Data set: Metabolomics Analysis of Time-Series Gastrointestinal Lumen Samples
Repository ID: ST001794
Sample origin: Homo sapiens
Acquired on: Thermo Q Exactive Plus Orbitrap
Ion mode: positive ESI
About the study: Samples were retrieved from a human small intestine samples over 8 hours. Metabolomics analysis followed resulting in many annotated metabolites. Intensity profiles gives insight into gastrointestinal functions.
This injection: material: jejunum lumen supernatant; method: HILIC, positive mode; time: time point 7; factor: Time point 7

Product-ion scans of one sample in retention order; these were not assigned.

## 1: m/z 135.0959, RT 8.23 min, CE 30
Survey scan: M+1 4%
93.074 999; 135.096 676

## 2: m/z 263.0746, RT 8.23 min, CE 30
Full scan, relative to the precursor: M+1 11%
65.766 11; 263.075 999

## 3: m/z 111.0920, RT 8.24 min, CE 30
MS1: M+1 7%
70.065 221; 111.092 999

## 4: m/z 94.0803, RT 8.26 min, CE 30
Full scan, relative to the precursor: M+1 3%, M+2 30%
59.045 219; 76.044 242; 94.080 999

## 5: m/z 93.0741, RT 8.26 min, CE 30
52.030 668; 75.563 632; 93.075 999

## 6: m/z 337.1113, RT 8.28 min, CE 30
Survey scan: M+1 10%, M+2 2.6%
205.069 98; 337.111 999

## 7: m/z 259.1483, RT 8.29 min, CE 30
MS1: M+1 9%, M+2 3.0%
60.472 204; 146.466 220; 181.613 201
191.633 225; 197.748 999

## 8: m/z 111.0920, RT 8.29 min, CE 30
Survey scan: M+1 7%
70.065 218; 111.092 999

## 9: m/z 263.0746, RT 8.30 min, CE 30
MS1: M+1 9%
69.034 42; 83.049 10; 129.055 21
263.075 999

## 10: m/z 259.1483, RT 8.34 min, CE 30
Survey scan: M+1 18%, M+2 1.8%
54.114 662; 68.481 531; 70.080 554
83.336 551; 87.887 524; 98.687 526
201.501 999

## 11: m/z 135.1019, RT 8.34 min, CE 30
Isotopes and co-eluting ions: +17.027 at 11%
88.784 144; 93.074 999; 102.136 121

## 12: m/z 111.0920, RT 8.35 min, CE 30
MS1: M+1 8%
70.065 230; 111.092 999
